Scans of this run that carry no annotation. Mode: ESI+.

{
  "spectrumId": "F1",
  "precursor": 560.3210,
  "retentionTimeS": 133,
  "peaks": [[70.069, 103], [74.064, 29], [86.099, 59], [130.052, 38], [139.093, 26], [168.066, 29], [183.156, 36], [185.093, 37], [186.075, 27], [199.105, 27], [203.106, 376], [204.106, 31], [211.146, 26], [217.120, 999], [218.125, 165], [231.102, 770], [232.107, 72], [244.131, 32], [245.117, 96], [312.193, 56], [323.270, 26], [330.202, 50]]
}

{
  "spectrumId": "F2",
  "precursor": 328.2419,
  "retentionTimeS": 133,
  "peaks": [[70.067, 135], [72.078, 41], [84.082, 35], [98.055, 37], [116.075, 78], [128.051, 39], [132.099, 37], [168.078, 36], [169.136, 47], [172.051, 80], [174.047, 49], [181.096, 57], [183.152, 263], [191.071, 39], [197.133, 40], [208.114, 78], [213.131, 83], [215.141, 268], [224.139, 40], [229.158, 999], [230.157, 126], [324.142, 38]]
}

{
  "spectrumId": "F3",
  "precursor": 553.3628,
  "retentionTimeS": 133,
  "peaks": [[70.069, 23], [130.049, 32], [147.078, 132], [169.140, 40], [183.151, 143], [184.158, 29], [197.129, 31], [211.145, 265], [212.108, 49], [227.104, 44], [229.161, 34], [244.131, 999], [245.134, 129], [246.139, 23], [292.201, 23], [310.218, 53], [325.186, 29], [327.175, 25], [343.209, 41], [440.252, 32]]
}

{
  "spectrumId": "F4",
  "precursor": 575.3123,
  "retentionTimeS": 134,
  "peaks": [[70.067, 157], [120.083, 385], [140.072, 145], [147.107, 119], [181.088, 199], [198.125, 237], [216.100, 172], [217.135, 821], [226.122, 338], [227.123, 154], [229.153, 311], [234.108, 157], [244.130, 228], [245.133, 457], [263.141, 127], [313.149, 122], [331.166, 569], [355.145, 122], [428.217, 999], [429.221, 320], [447.263, 145], [575.313, 163]]
}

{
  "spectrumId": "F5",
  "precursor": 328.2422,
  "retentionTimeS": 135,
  "peaks": [[70.068, 298], [86.098, 43], [91.040, 26], [111.104, 28], [116.076, 44], [127.057, 24], [160.005, 28], [166.125, 28], [174.072, 26], [183.149, 165], [191.049, 25], [195.115, 24], [208.109, 35], [209.090, 33], [213.127, 53], [215.141, 570], [216.137, 71], [217.152, 28], [228.104, 24], [229.158, 999], [230.157, 75], [322.189, 27]]
}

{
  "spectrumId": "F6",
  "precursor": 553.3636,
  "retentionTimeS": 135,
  "peaks": [[70.068, 48], [147.080, 151], [169.136, 31], [183.152, 177], [211.147, 283], [212.147, 30], [227.107, 62], [229.163, 22], [244.132, 999], [245.134, 113], [310.218, 70], [343.194, 34], [440.249, 31]]
}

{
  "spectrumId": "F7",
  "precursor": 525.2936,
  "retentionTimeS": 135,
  "peaks": [[115.089, 36], [120.086, 32], [130.060, 68], [145.099, 40], [147.078, 268], [173.098, 34], [179.060, 36], [211.140, 54], [213.159, 29], [226.118, 31], [227.108, 156], [240.141, 42], [244.131, 999], [245.131, 54], [246.147, 30], [253.102, 41], [294.171, 39], [296.153, 32], [314.168, 85], [327.189, 43], [394.166, 78], [523.206, 42]]
}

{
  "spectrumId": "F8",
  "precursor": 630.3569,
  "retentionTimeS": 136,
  "peaks": [[129.106, 61], [147.081, 129], [148.078, 20], [155.085, 21], [217.122, 25], [222.123, 37], [227.107, 84], [240.136, 36], [241.136, 25], [244.131, 999], [245.133, 147], [246.132, 32], [304.172, 39], [309.195, 24], [338.140, 26], [359.212, 35], [369.192, 96], [387.206, 91], [391.202, 84], [392.191, 30], [456.260, 25], [484.256, 42]]
}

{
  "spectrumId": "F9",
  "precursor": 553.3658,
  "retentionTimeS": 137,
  "peaks": [[70.068, 30], [86.098, 24], [147.080, 149], [169.135, 32], [183.152, 151], [197.129, 26], [211.148, 233], [212.150, 22], [227.105, 57], [244.133, 999], [245.136, 121], [310.216, 37], [343.197, 30]]
}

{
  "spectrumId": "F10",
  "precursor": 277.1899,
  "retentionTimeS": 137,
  "peaks": [[70.068, 537], [84.047, 291], [86.099, 277], [98.066, 119], [126.051, 50], [130.050, 197], [137.073, 94], [147.081, 211], [151.123, 92], [165.137, 74], [167.150, 69], [169.134, 424], [181.136, 66], [183.153, 999], [194.130, 98], [197.132, 203], [211.146, 514], [212.145, 102], [227.108, 327], [228.102, 57], [244.128, 305], [264.201, 108]]
}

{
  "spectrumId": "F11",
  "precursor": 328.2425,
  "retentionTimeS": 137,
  "peaks": [[70.066, 181], [72.078, 27], [84.082, 43], [86.098, 100], [98.062, 57], [115.082, 28], [139.128, 35], [146.030, 35], [167.162, 38], [169.138, 74], [173.047, 37], [183.153, 60], [190.100, 29], [197.132, 28], [208.114, 40], [215.141, 999], [216.145, 148], [229.160, 154], [230.163, 29], [245.125, 30], [251.149, 39], [322.173, 31]]
}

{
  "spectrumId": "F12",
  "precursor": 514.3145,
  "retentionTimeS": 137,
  "peaks": [[127.087, 87], [155.082, 458], [159.080, 228], [169.136, 169], [187.073, 221], [197.132, 253], [229.153, 81], [243.138, 295], [244.133, 160], [254.152, 122], [256.137, 113], [261.148, 65], [284.128, 999], [285.131, 123], [302.137, 177], [318.171, 145], [355.191, 84], [383.196, 127], [384.196, 105], [397.208, 96], [415.220, 619], [416.228, 153]]
}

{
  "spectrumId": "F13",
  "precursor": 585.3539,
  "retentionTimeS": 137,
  "peaks": [[70.067, 152], [115.087, 206], [183.150, 303], [184.155, 204], [198.126, 197], [211.147, 488], [226.123, 999], [229.125, 154], [241.084, 179], [244.130, 243], [245.133, 204], [258.112, 224], [321.202, 189], [327.175, 141], [339.202, 299], [355.158, 482], [357.180, 330], [375.184, 147], [455.224, 230], [468.239, 239], [469.246, 199], [472.240, 785]]
}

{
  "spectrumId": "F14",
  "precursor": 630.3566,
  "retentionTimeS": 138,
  "peaks": [[70.069, 29], [129.105, 90], [147.081, 149], [183.146, 32], [226.119, 31], [227.108, 58], [240.136, 105], [244.131, 999], [245.135, 153], [246.141, 70], [268.144, 28], [275.129, 27], [284.132, 32], [309.202, 37], [326.141, 27], [337.181, 27], [369.200, 50], [387.209, 44], [391.203, 68], [415.216, 29], [417.199, 37], [484.258, 30]]
}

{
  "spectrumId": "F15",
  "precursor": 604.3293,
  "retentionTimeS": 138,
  "peaks": [[116.073, 156], [136.080, 377], [169.136, 716], [170.141, 117], [197.132, 660], [227.106, 908], [228.110, 189], [229.124, 116], [233.129, 517], [234.132, 138], [244.134, 163], [245.112, 110], [261.126, 999], [262.131, 147], [314.177, 121], [326.174, 804], [327.173, 124], [360.192, 524], [441.233, 238], [461.245, 178], [489.234, 439], [490.251, 178]]
}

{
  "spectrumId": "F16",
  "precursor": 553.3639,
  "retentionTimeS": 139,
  "peaks": [[70.069, 37], [86.099, 25], [147.079, 172], [169.137, 40], [183.152, 137], [211.147, 229], [212.153, 40], [227.104, 39], [229.155, 40], [244.132, 999], [245.133, 86], [282.225, 23], [292.203, 29], [310.219, 30], [343.200, 26], [440.251, 28]]
}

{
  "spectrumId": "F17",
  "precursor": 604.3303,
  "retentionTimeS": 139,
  "peaks": [[116.073, 80], [136.079, 311], [169.136, 632], [197.132, 526], [198.135, 93], [227.106, 933], [228.107, 76], [229.118, 127], [233.133, 715], [234.133, 117], [245.117, 129], [261.127, 999], [262.128, 158], [326.175, 999], [327.175, 146], [342.185, 96], [344.183, 105], [360.196, 466], [441.235, 268], [461.240, 221], [489.234, 617], [490.238, 128]]
}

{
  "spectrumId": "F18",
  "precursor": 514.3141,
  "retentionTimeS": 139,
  "peaks": [[102.056, 87], [127.092, 77], [155.083, 175], [159.078, 98], [169.134, 138], [187.075, 93], [197.130, 375], [229.157, 122], [243.136, 265], [254.151, 94], [256.125, 153], [261.140, 84], [284.127, 999], [285.127, 150], [318.164, 112], [319.169, 86], [355.208, 94], [356.202, 76], [383.198, 135], [397.209, 74], [415.220, 689], [416.223, 212]]
}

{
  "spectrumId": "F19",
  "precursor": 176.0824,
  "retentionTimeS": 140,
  "peaks": [[92.053, 52], [94.070, 30], [95.049, 28], [102.033, 24], [103.052, 66], [104.055, 24], [105.048, 25], [107.070, 31], [116.051, 26], [118.069, 22], [119.034, 35], [120.044, 129], [130.066, 306], [131.072, 45], [133.061, 25], [134.065, 37], [144.050, 54], [158.063, 126], [159.070, 999], [160.072, 175], [161.071, 62], [174.095, 34]]
}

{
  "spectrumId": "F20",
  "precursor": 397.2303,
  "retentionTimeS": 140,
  "peaks": [[70.068, 164], [72.087, 57], [87.101, 48], [110.072, 133], [112.083, 61], [143.124, 61], [146.061, 47], [147.092, 48], [155.095, 125], [156.087, 57], [166.127, 51], [176.071, 50], [183.081, 64], [183.155, 169], [199.115, 51], [229.158, 999], [230.155, 61], [266.133, 135], [286.207, 45], [301.166, 79], [306.097, 52], [313.716, 55]]
}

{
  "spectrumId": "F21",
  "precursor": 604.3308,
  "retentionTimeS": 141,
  "peaks": [[116.071, 90], [136.076, 381], [169.135, 383], [170.139, 63], [197.133, 452], [227.107, 500], [229.121, 168], [233.131, 727], [245.116, 95], [261.126, 999], [262.129, 81], [298.186, 67], [326.172, 711], [327.174, 123], [342.180, 89], [344.181, 74], [360.194, 380], [361.194, 112], [441.239, 221], [461.240, 116], [489.236, 501], [490.236, 72]]
}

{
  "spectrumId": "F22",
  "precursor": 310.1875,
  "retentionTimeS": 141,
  "peaks": [[70.069, 396], [84.076, 121], [104.058, 153], [120.082, 326], [130.085, 170], [147.116, 595], [153.099, 81], [163.067, 90], [166.134, 107], [176.028, 78], [179.052, 81], [190.091, 95], [195.133, 113], [209.141, 75], [213.110, 87], [217.141, 274], [218.140, 107], [226.160, 271], [244.169, 999], [245.143, 162], [246.174, 75], [262.145, 101]]
}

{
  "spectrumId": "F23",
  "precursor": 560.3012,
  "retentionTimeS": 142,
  "peaks": [[70.065, 31], [120.084, 55], [141.105, 147], [169.100, 227], [170.103, 37], [217.139, 52], [245.118, 999], [246.123, 97], [263.131, 22], [298.158, 48], [316.169, 42], [360.194, 35], [392.182, 76]]
}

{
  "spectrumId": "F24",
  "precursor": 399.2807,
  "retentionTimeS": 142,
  "peaks": [[70.069, 175], [110.072, 81], [116.073, 67], [125.075, 83], [141.112, 73], [144.126, 73], [156.103, 81], [171.108, 116], [174.097, 73], [183.146, 118], [195.115, 70], [198.127, 78], [207.035, 67], [211.146, 83], [212.147, 67], [215.147, 78], [216.092, 67], [229.155, 999], [230.158, 140], [295.167, 86], [309.149, 135], [327.165, 73]]
}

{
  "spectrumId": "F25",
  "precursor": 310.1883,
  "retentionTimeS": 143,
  "peaks": [[70.067, 166], [104.056, 103], [120.086, 225], [125.078, 48], [129.106, 51], [130.089, 157], [147.116, 384], [176.104, 67], [181.091, 68], [183.152, 52], [201.108, 89], [211.136, 47], [217.135, 381], [218.139, 111], [226.155, 95], [228.102, 54], [244.168, 999], [245.169, 140], [263.140, 68], [300.177, 149], [304.159, 50], [308.123, 50]]
}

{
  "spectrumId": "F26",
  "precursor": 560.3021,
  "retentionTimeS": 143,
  "peaks": [[70.066, 37], [120.084, 70], [141.104, 185], [169.100, 229], [217.135, 55], [245.117, 999], [246.119, 99], [298.156, 26], [316.165, 65], [392.183, 49], [393.193, 22]]
}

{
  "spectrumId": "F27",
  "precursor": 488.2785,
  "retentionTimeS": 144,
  "peaks": [[70.068, 99], [86.098, 88], [98.064, 65], [120.085, 215], [130.054, 78], [136.074, 92], [147.080, 217], [148.086, 59], [167.115, 65], [201.139, 67], [211.144, 110], [217.137, 457], [227.106, 131], [233.131, 81], [244.132, 818], [245.131, 466], [246.132, 68], [261.125, 71], [279.132, 106], [341.185, 999], [342.194, 111], [376.183, 65]]
}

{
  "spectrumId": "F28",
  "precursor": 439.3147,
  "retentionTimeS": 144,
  "peaks": [[70.069, 190], [116.072, 93], [139.128, 99], [140.092, 77], [140.144, 77], [155.125, 83], [168.103, 102], [183.154, 889], [193.117, 88], [195.115, 112], [199.133, 107], [211.149, 679], [213.122, 460], [226.157, 147], [229.159, 999], [237.108, 93], [244.108, 85], [254.117, 93], [261.104, 77], [306.140, 134], [326.209, 753], [350.165, 77]]
}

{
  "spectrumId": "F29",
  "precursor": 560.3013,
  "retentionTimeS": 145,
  "peaks": [[70.067, 52], [120.084, 55], [126.055, 27], [141.106, 217], [169.099, 353], [217.137, 61], [229.156, 26], [245.118, 999], [246.119, 116], [270.157, 20], [298.158, 60], [316.167, 72], [317.174, 34], [392.186, 78], [393.185, 23], [413.221, 26], [489.227, 39]]
}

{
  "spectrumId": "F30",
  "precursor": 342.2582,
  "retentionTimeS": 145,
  "peaks": [[68.947, 42], [70.068, 377], [86.100, 131], [95.061, 37], [98.055, 40], [111.097, 61], [138.062, 42], [156.095, 46], [163.067, 40], [163.124, 52], [166.101, 42], [193.099, 52], [199.187, 37], [200.061, 37], [207.109, 50], [228.098, 45], [229.156, 999], [230.158, 164], [265.095, 44], [269.050, 49], [296.055, 40], [328.136, 41]]
}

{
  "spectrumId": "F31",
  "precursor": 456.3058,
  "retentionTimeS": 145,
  "peaks": [[70.069, 126], [101.076, 189], [115.089, 138], [132.101, 120], [157.066, 158], [169.134, 189], [197.131, 433], [198.129, 421], [226.121, 786], [227.125, 136], [242.151, 403], [243.140, 470], [244.133, 122], [245.125, 120], [260.164, 259], [261.160, 92], [263.139, 385], [307.191, 90], [340.188, 333], [357.212, 999], [358.218, 128], [360.194, 134]]
}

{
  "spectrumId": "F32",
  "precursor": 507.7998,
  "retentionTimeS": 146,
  "peaks": [[110.072, 342], [116.076, 229], [147.103, 150], [181.101, 255], [214.157, 154], [217.117, 999], [218.121, 184], [237.118, 274], [245.122, 225], [248.108, 150], [249.102, 154], [255.126, 222], [263.144, 207], [265.936, 161], [266.123, 214], [312.197, 199], [328.157, 605], [337.192, 150], [345.169, 360], [346.149, 267], [363.176, 541], [474.212, 559]]
}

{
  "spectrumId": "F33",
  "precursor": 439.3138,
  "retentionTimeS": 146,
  "peaks": [[70.066, 302], [86.098, 92], [97.085, 73], [103.059, 71], [116.076, 100], [165.059, 69], [167.154, 117], [183.152, 999], [196.123, 100], [204.093, 112], [209.113, 77], [211.147, 901], [212.149, 181], [213.124, 127], [217.124, 73], [229.158, 849], [230.159, 264], [295.069, 73], [326.210, 526], [327.217, 94], [337.660, 75], [361.248, 90]]
}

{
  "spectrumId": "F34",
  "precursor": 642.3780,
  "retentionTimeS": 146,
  "peaks": [[115.088, 164], [198.130, 294], [199.128, 76], [226.121, 999], [229.145, 145], [240.100, 115], [244.127, 108], [258.108, 106], [312.155, 145], [313.162, 98], [314.178, 72], [316.149, 102], [338.140, 72], [355.162, 461], [356.162, 123], [357.173, 146], [375.195, 109], [454.231, 75], [455.215, 82], [472.241, 834], [473.245, 185], [554.262, 76]]
}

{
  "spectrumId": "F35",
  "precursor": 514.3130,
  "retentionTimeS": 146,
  "peaks": [[70.065, 26], [72.082, 25], [86.100, 22], [159.078, 73], [183.150, 32], [187.072, 193], [229.158, 999], [230.164, 101], [231.161, 37], [241.118, 32]]
}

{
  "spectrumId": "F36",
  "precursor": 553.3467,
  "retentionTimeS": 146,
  "peaks": [[86.103, 115], [184.116, 184], [199.184, 143], [211.148, 216], [212.103, 528], [213.098, 112], [227.182, 147], [229.159, 999], [230.119, 549], [239.134, 104], [244.128, 141], [245.118, 115], [264.133, 91], [267.131, 154], [284.164, 104], [307.175, 132], [309.149, 186], [325.189, 249], [326.185, 208], [343.214, 91], [423.231, 128], [440.252, 197]]
}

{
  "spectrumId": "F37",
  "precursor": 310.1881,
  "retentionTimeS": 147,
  "peaks": [[70.066, 348], [84.081, 325], [98.063, 48], [104.057, 225], [120.084, 340], [121.087, 58], [130.091, 149], [147.116, 509], [148.122, 60], [153.104, 78], [181.102, 113], [209.126, 93], [217.135, 680], [218.136, 54], [219.139, 50], [226.154, 144], [227.136, 77], [229.110, 50], [244.169, 999], [245.161, 82], [246.169, 61], [300.168, 205]]
}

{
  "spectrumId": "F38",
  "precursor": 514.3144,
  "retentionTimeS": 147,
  "peaks": [[70.069, 28], [159.078, 51], [169.132, 25], [183.152, 108], [187.075, 107], [229.157, 999], [230.161, 122], [244.098, 22]]
}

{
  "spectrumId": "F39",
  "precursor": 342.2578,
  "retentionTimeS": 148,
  "peaks": [[70.068, 235], [86.099, 114], [135.024, 36], [140.145, 39], [148.125, 35], [150.110, 53], [156.079, 43], [167.154, 39], [183.152, 187], [184.102, 37], [188.032, 35], [195.111, 35], [197.129, 68], [202.113, 45], [211.096, 91], [212.101, 42], [229.158, 999], [230.164, 186], [237.069, 35], [269.137, 39], [306.164, 37], [327.132, 46]]
}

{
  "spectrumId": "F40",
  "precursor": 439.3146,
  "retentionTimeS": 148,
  "peaks": [[70.067, 261], [86.099, 235], [143.095, 62], [169.105, 66], [183.152, 992], [184.160, 71], [199.178, 62], [200.133, 62], [201.122, 69], [211.147, 999], [212.148, 118], [213.131, 230], [229.158, 870], [230.154, 104], [239.154, 60], [296.113, 62], [308.194, 64], [326.209, 857], [327.208, 188], [343.140, 62], [348.176, 67], [423.140, 69]]
}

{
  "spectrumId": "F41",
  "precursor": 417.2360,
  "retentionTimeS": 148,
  "peaks": [[70.067, 154], [104.054, 69], [120.085, 92], [127.091, 509], [145.061, 62], [153.068, 64], [155.085, 999], [156.084, 144], [167.088, 59], [210.073, 76], [211.146, 69], [217.135, 144], [227.126, 64], [233.097, 62], [244.168, 144], [245.134, 85], [256.152, 92], [263.143, 71], [275.158, 78], [287.174, 67], [302.149, 83], [314.981, 66]]
}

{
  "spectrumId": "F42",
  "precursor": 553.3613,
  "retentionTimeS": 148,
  "peaks": [[167.080, 40], [183.153, 152], [184.114, 48], [195.080, 73], [199.184, 49], [211.149, 92], [212.106, 196], [229.159, 999], [230.149, 86], [239.142, 68], [245.129, 61], [266.144, 45], [267.136, 105], [308.168, 83], [309.148, 164], [325.190, 161], [326.184, 42], [327.202, 45], [343.198, 179], [423.230, 82], [440.250, 105], [441.252, 39]]
}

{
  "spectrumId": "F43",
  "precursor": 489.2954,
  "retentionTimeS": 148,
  "peaks": [[86.097, 105], [104.058, 57], [116.074, 185], [136.076, 427], [154.071, 54], [183.151, 368], [184.154, 56], [211.147, 999], [212.150, 137], [217.140, 68], [233.131, 579], [234.131, 76], [244.165, 68], [245.136, 251], [261.124, 739], [263.141, 101], [279.142, 321], [280.139, 90], [355.133, 58], [374.209, 87], [376.190, 173], [377.181, 73]]
}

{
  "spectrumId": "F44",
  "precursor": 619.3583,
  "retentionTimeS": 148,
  "peaks": [[71.065, 122], [104.055, 110], [120.085, 177], [147.117, 263], [174.131, 125], [181.096, 211], [198.091, 107], [201.110, 394], [217.132, 287], [226.159, 309], [229.107, 385], [244.166, 999], [245.171, 364], [286.073, 119], [319.317, 147], [329.159, 177], [342.220, 107], [376.170, 522], [391.239, 180], [473.221, 116], [488.287, 318], [491.234, 113]]
}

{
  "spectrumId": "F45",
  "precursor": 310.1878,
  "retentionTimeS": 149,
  "peaks": [[70.065, 261], [84.083, 191], [98.061, 35], [99.105, 35], [103.059, 49], [104.055, 134], [120.084, 228], [125.073, 62], [129.104, 147], [130.087, 187], [147.115, 290], [148.118, 98], [152.090, 35], [153.105, 61], [209.129, 40], [217.136, 367], [218.143, 74], [226.156, 112], [227.141, 69], [244.169, 999], [245.168, 152], [300.173, 144]]
}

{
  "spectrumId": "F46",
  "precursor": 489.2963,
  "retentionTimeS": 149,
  "peaks": [[70.068, 155], [86.099, 58], [116.073, 191], [136.077, 366], [183.151, 497], [184.154, 103], [185.123, 32], [201.125, 32], [211.146, 764], [212.150, 58], [229.115, 32], [233.131, 999], [234.135, 138], [245.127, 69], [261.125, 940], [262.125, 92], [263.141, 68], [279.135, 267], [280.133, 39], [374.206, 112], [376.185, 145], [377.193, 37]]
}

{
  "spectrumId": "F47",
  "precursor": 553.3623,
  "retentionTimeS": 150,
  "peaks": [[70.068, 52], [86.103, 30], [167.083, 82], [183.150, 126], [184.117, 46], [195.079, 74], [211.146, 88], [212.106, 272], [213.108, 33], [229.157, 999], [230.158, 113], [267.131, 43], [307.177, 28], [308.160, 34], [309.148, 108], [325.191, 137], [326.181, 74], [343.197, 65], [344.198, 27], [440.253, 107], [441.251, 45], [536.306, 26]]
}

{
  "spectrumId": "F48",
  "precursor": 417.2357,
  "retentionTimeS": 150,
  "peaks": [[70.069, 56], [116.077, 118], [120.082, 193], [127.089, 400], [128.092, 68], [155.084, 999], [156.087, 216], [169.083, 40], [195.035, 32], [207.154, 31], [210.137, 30], [217.135, 68], [244.168, 101], [245.149, 49], [254.117, 30], [257.150, 42], [263.143, 99], [274.154, 149], [275.159, 32], [284.136, 46], [302.150, 65], [415.412, 35]]
}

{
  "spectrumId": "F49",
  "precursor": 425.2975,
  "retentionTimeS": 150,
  "peaks": [[70.069, 119], [86.101, 60], [98.064, 58], [110.078, 57], [116.073, 172], [117.074, 55], [126.053, 55], [169.136, 791], [170.150, 69], [183.153, 435], [184.155, 113], [197.130, 586], [198.136, 88], [211.148, 999], [212.144, 88], [215.142, 151], [244.164, 83], [282.216, 60], [293.195, 69], [302.006, 67], [310.220, 143], [312.198, 134]]
}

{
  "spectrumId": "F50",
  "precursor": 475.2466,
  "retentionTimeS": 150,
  "peaks": [[70.063, 76], [116.072, 45], [126.057, 36], [143.118, 37], [147.117, 36], [155.077, 41], [159.058, 41], [171.079, 184], [172.086, 39], [183.150, 94], [185.175, 39], [190.056, 41], [198.091, 44], [219.084, 239], [229.158, 999], [230.163, 87], [231.198, 39], [245.114, 72], [267.091, 39], [341.229, 39], [342.196, 37], [351.669, 46]]
}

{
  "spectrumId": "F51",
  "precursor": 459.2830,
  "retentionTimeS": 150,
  "peaks": [[70.069, 193], [98.061, 66], [120.086, 56], [126.057, 99], [139.082, 101], [154.079, 50], [169.134, 217], [170.134, 55], [195.118, 73], [197.130, 331], [226.125, 66], [227.145, 58], [229.160, 82], [245.134, 52], [263.142, 999], [264.141, 212], [270.183, 46], [315.139, 62], [360.192, 739], [361.194, 94], [362.188, 47], [439.144, 56]]
}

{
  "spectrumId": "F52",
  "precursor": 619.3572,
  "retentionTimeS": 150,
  "peaks": [[101.069, 65], [113.074, 79], [120.086, 107], [130.085, 65], [145.069, 88], [166.080, 68], [195.079, 72], [215.138, 123], [217.138, 107], [229.110, 216], [244.167, 999], [245.131, 144], [328.172, 127], [358.153, 217], [360.195, 94], [371.152, 72], [373.179, 70], [376.172, 177], [377.160, 74], [391.231, 114], [445.223, 68], [488.280, 98]]
}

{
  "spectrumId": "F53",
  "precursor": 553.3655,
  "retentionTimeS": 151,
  "peaks": [[167.083, 79], [183.152, 121], [184.113, 95], [195.080, 66], [211.146, 155], [212.105, 290], [213.109, 38], [229.158, 999], [230.159, 87], [239.141, 49], [264.137, 33], [267.139, 46], [307.177, 30], [308.164, 75], [309.150, 169], [310.151, 26], [325.191, 197], [326.182, 58], [343.199, 84], [423.224, 29], [440.252, 160], [441.250, 40]]
}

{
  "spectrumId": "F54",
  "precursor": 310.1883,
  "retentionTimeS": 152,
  "peaks": [[70.073, 75], [72.073, 75], [84.081, 150], [103.059, 79], [104.055, 75], [116.074, 75], [120.085, 250], [130.084, 71], [131.090, 65], [147.115, 134], [148.117, 77], [153.107, 63], [181.147, 57], [187.080, 61], [196.006, 75], [217.139, 330], [218.142, 108], [226.158, 98], [227.141, 88], [244.170, 999], [245.132, 71], [300.181, 110]]
}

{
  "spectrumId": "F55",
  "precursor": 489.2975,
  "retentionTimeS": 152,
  "peaks": [[70.067, 151], [86.097, 66], [98.062, 93], [116.072, 188], [136.078, 715], [137.075, 81], [183.153, 716], [184.156, 60], [201.124, 75], [211.148, 869], [212.146, 135], [229.151, 93], [233.131, 999], [234.135, 97], [245.126, 83], [261.125, 809], [262.123, 87], [263.141, 162], [264.143, 62], [279.135, 427], [374.220, 83], [376.190, 183]]
}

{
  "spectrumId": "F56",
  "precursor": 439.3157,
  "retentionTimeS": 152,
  "peaks": [[70.067, 145], [86.098, 87], [98.064, 42], [116.072, 66], [126.056, 62], [149.104, 21], [155.153, 23], [167.148, 47], [183.152, 511], [184.156, 60], [195.111, 43], [211.145, 473], [212.148, 51], [214.143, 20], [229.158, 999], [230.158, 83], [308.208, 37], [324.141, 37], [324.224, 28], [326.210, 654], [327.212, 129]]
}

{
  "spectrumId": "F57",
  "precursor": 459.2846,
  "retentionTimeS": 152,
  "peaks": [[70.071, 64], [126.056, 60], [166.091, 61], [167.126, 70], [169.135, 307], [170.142, 70], [195.114, 114], [197.130, 155], [201.053, 26], [213.131, 38], [229.154, 24], [245.117, 24], [263.139, 999], [264.146, 117], [265.146, 28], [266.112, 26], [333.131, 24], [360.194, 696], [361.199, 129], [362.194, 26], [396.155, 27], [424.110, 30]]
}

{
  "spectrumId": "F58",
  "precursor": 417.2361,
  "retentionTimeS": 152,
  "peaks": [[86.098, 139], [116.072, 144], [120.086, 364], [127.089, 696], [128.082, 90], [147.087, 83], [154.079, 83], [155.084, 999], [156.087, 137], [171.099, 76], [185.184, 76], [189.087, 78], [210.137, 85], [212.109, 68], [217.133, 164], [229.157, 78], [236.147, 81], [244.174, 68], [263.154, 78], [274.163, 90], [302.150, 127], [304.170, 95]]
}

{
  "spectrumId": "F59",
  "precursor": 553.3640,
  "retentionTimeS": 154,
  "peaks": [[86.097, 42], [167.085, 50], [183.149, 101], [184.111, 101], [195.081, 55], [211.148, 163], [212.107, 376], [229.158, 999], [230.159, 87], [239.140, 73], [264.132, 28], [267.137, 61], [268.134, 43], [308.168, 59], [309.149, 197], [325.190, 204], [326.189, 92], [343.201, 119], [344.191, 53], [377.216, 34], [440.251, 173], [441.255, 30]]
}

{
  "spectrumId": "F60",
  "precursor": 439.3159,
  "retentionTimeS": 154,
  "peaks": [[70.067, 49], [86.099, 99], [98.061, 35], [126.058, 36], [167.151, 22], [183.152, 391], [184.154, 24], [195.114, 25], [211.147, 297], [212.152, 38], [229.157, 999], [230.158, 81], [326.211, 759], [327.215, 95], [328.221, 24]]
}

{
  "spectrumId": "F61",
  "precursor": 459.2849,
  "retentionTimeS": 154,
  "peaks": [[70.068, 69], [72.083, 49], [98.062, 43], [126.058, 54], [166.088, 28], [167.122, 26], [169.138, 425], [170.131, 28], [195.116, 114], [197.131, 286], [213.124, 31], [229.155, 38], [245.131, 44], [251.131, 43], [263.143, 999], [264.146, 200], [265.152, 32], [348.195, 61], [360.194, 808], [361.194, 188], [362.198, 45], [365.818, 33]]
}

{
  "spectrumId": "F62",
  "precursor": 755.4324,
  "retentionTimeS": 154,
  "peaks": [[86.097, 105], [167.085, 115], [184.111, 86], [195.081, 98], [212.105, 646], [213.106, 63], [223.062, 59], [229.160, 999], [230.157, 176], [244.133, 65], [264.134, 57], [309.145, 71], [310.153, 55], [316.155, 110], [325.194, 53], [326.181, 64], [423.221, 100], [440.252, 610], [441.248, 134], [472.241, 68], [510.219, 53], [527.247, 57]]
}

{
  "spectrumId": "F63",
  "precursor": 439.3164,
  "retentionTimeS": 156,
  "peaks": [[70.067, 122], [86.098, 133], [98.061, 95], [116.075, 26], [126.057, 50], [183.151, 497], [184.156, 34], [195.117, 37], [211.148, 388], [212.148, 49], [229.158, 999], [230.162, 84], [326.210, 853], [327.215, 102]]
}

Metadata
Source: Pseudomonas aeruginosa
Acquired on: microTOF LC
Preparation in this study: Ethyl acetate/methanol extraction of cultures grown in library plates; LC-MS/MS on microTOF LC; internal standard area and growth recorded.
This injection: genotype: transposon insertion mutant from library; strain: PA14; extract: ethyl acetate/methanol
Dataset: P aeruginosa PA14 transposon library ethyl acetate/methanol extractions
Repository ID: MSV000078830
